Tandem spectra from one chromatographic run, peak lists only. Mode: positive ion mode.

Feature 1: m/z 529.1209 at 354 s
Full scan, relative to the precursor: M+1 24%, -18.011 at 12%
1. 177.031 (54)
2. 191.041 (100)
3. 192.045 (36)
4. 193.004 (72)
5. 207.024 (90)
6. 345.093 (54)
7. 359.106 (90)
8. 360.111 (36)
9. 361.066 (90)
10. 375.080 (54)

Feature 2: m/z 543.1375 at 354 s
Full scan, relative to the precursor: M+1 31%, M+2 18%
1. 191.047 (15)
2. 201.824 (3)
3. 207.022 (100)
4. 222.992 (3)
5. 359.111 (36)
6. 361.063 (3)
7. 375.083 (49)
8. 397.075 (8)
9. 461.120 (3)
10. 543.141 (16)

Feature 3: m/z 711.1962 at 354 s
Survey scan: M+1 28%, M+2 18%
1. 191.053 (10)
2. 207.022 (20)
3. 359.108 (14)
4. 375.080 (29)
5. 397.056 (7)
6. 527.153 (72)
7. 543.138 (100)
8. 559.096 (7)
9. 565.117 (17)
10. 711.206 (28)

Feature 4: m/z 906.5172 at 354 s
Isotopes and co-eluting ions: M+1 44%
1. 73.896 (1)
2. 85.080 (1)
3. 359.101 (3)
4. 375.091 (3)
5. 527.150 (5)
6. 543.141 (7)
7. 711.202 (3)
8. 711.337 (3)
9. 833.705 (3)
10. 906.517 (100)

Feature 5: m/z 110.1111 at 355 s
1. 41.037 (9)
2. 44.058 (7)
3. 45.066 (32)
4. 46.040 (26)
5. 49.061 (100)
6. 56.051 (7)
7. 72.055 (12)
8. 73.061 (21)
9. 74.068 (12)
10. 93.084 (15)

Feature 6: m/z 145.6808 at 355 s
1. 41.039 (3)
2. 43.019 (86)
3. 44.050 (7)
4. 45.035 (94)
5. 58.067 (9)
6. 59.074 (2)
7. 60.082 (42)
8. 87.046 (100)

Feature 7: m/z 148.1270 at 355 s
1. 41.038 (7)
2. 42.043 (5)
3. 56.050 (10)
4. 57.054 (12)
5. 60.082 (5)
6. 74.006 (6)
7. 84.046 (26)
8. 85.049 (100)
9. 87.047 (10)
10. 89.049 (5)

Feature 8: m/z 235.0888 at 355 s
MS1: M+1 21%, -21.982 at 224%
1. 41.043 (5)
2. 56.049 (5)
3. 57.053 (19)
4. 74.006 (5)
5. 83.063 (5)
6. 84.045 (19)
7. 85.050 (100)
8. 86.098 (9)
9. 88.027 (5)
10. 137.112 (9)

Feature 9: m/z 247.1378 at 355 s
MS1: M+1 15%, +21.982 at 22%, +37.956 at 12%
1. 55.056 (7)
2. 56.051 (7)
3. 72.083 (100)
4. 84.046 (27)
5. 86.099 (46)
6. 87.054 (7)
7. 102.060 (7)
8. 118.091 (7)
9. 130.055 (14)
10. 148.070 (7)

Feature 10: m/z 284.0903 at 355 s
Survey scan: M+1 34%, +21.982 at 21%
1. 69.035 (50)
2. 70.067 (100)
3. 72.085 (50)
4. 84.046 (50)
5. 85.031 (75)
6. 100.024 (100)
7. 105.004 (50)
8. 110.072 (100)
9. 122.036 (50)
10. 185.034 (50)

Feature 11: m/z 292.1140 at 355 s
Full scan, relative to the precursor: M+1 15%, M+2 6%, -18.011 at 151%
1. 76.046 (50)
2. 110.074 (50)
3. 121.034 (100)
4. 122.064 (50)
5. 132.045 (50)
6. 146.122 (75)
7. 151.040 (50)
8. 160.046 (50)
9. 167.037 (50)
10. 178.055 (50)

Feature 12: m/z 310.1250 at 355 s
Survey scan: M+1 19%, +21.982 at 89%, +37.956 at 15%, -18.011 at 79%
1. 60.045 (37)
2. 70.067 (44)
3. 112.045 (27)
4. 120.046 (27)
5. 121.031 (100)
6. 130.050 (33)
7. 167.036 (33)
8. 179.039 (33)
9. 213.131 (33)
10. 214.076 (33)

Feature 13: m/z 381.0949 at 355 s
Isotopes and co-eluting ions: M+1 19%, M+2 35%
1. 68.944 (20)
2. 182.028 (60)
3. 196.013 (100)
4. 197.002 (40)
5. 264.084 (40)
6. 276.086 (40)
7. 291.104 (40)
8. 293.107 (40)
9. 335.092 (40)
10. 337.107 (40)

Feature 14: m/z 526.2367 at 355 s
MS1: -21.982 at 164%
1. 86.099 (50)
2. 113.890 (50)
3. 117.085 (50)
4. 181.996 (50)
5. 191.047 (100)
6. 207.022 (100)
7. 209.017 (50)
8. 229.168 (50)
9. 359.101 (100)
10. 509.207 (100)

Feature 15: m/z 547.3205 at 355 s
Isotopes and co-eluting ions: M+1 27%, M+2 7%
1. 155.083 (2)
2. 207.016 (1)
3. 294.162 (3)
4. 311.192 (4)
5. 359.103 (2)
6. 382.234 (3)
7. 400.252 (2)
8. 512.281 (2)
9. 530.294 (2)
10. 547.315 (100)

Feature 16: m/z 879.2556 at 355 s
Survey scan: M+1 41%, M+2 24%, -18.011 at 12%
1. 375.072 (7)
2. 397.059 (7)
3. 400.246 (7)
4. 527.166 (39)
5. 543.141 (82)
6. 547.332 (52)
7. 695.214 (21)
8. 711.202 (50)
9. 733.170 (25)
10. 879.264 (100)

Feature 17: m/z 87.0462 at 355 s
1. 42.037 (86)
2. 43.004 (100)
3. 44.052 (100)
4. 45.037 (100)
5. 46.038 (86)
6. 46.945 (86)
7. 50.935 (86)
8. 54.009 (86)
9. 57.055 (100)
10. 60.907 (86)

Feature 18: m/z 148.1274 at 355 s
1. 41.039 (6)
2. 42.041 (5)
3. 43.019 (4)
4. 45.034 (5)
5. 56.051 (12)
6. 57.054 (17)
7. 74.007 (6)
8. 84.046 (39)
9. 85.049 (100)
10. 89.053 (4)

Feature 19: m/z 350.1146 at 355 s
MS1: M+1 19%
1. 56.053 (18)
2. 57.055 (18)
3. 58.996 (18)
4. 76.021 (30)
5. 84.046 (34)
6. 85.048 (100)
7. 88.051 (12)
8. 118.036 (71)
9. 130.054 (12)
10. 203.052 (61)

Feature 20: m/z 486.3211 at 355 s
1. 50.914 (33)
2. 157.107 (67)
3. 191.047 (100)
4. 203.058 (67)
5. 318.085 (67)
6. 330.219 (67)
7. 340.060 (67)
8. 359.108 (100)
9. 442.292 (67)
10. 469.289 (67)

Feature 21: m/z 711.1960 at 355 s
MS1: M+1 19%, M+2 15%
1. 111.942 (5)
2. 191.053 (9)
3. 207.022 (14)
4. 359.114 (23)
5. 375.080 (37)
6. 486.341 (9)
7. 527.159 (100)
8. 543.138 (80)
9. 565.133 (18)
10. 711.198 (25)

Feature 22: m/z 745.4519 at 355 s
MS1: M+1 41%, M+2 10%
1. 745.452 (100)

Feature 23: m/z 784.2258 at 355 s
1. 745.463 (100)

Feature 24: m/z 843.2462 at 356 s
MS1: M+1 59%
1. 244.755 (22)
2. 293.232 (22)
3. 359.100 (22)
4. 513.127 (22)
5. 521.140 (22)
6. 527.153 (22)
7. 659.219 (22)
8. 675.191 (61)
9. 697.187 (100)
10. 711.194 (32)

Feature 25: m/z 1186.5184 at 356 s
1. 282.012 (3)
2. 284.915 (3)
3. 286.104 (3)
4. 291.164 (3)
5. 292.943 (3)
6. 296.350 (3)
7. 331.807 (5)
8. 843.472 (8)
9. 864.256 (5)
10. 1186.514 (100)

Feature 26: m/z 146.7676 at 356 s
1. 41.040 (7)
2. 56.051 (16)
3. 84.048 (100)

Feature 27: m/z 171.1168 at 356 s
1. 56.052 (14)
2. 83.063 (8)
3. 84.048 (100)
4. 85.077 (6)
5. 96.068 (5)
6. 97.073 (10)
7. 98.084 (3)
8. 110.082 (3)
9. 124.094 (2)
10. 125.090 (10)

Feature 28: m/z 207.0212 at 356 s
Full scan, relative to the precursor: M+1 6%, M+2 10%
1. 40.009 (50)
2. 56.052 (50)
3. 60.058 (50)
4. 83.062 (100)
5. 84.066 (50)
6. 85.079 (50)
7. 88.933 (50)
8. 94.872 (50)
9. 97.073 (100)
10. 125.097 (100)

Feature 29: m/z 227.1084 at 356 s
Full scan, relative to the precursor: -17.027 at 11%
1. 43.018 (50)
2. 44.032 (50)
3. 66.023 (50)
4. 70.070 (50)
5. 83.048 (50)
6. 84.048 (50)
7. 93.048 (50)
8. 97.015 (50)
9. 110.081 (100)
10. 124.011 (100)

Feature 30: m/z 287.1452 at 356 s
1. 70.066 (100)
2. 75.028 (6)
3. 80.977 (6)
4. 97.046 (6)
5. 115.055 (12)
6. 124.008 (6)
7. 127.094 (12)
8. 128.036 (6)
9. 131.089 (12)
10. 155.095 (12)

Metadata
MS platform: ABI Sciex 6600 TripleTOF
This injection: run type: pooled QC; material: Breast cancer cells; sample source: MCF-7 cell; chromatography: Reversed phase; ACQUITY UPLC BEH Amide (100 x 2.1mm,1.7um); treatment: quality control
Title: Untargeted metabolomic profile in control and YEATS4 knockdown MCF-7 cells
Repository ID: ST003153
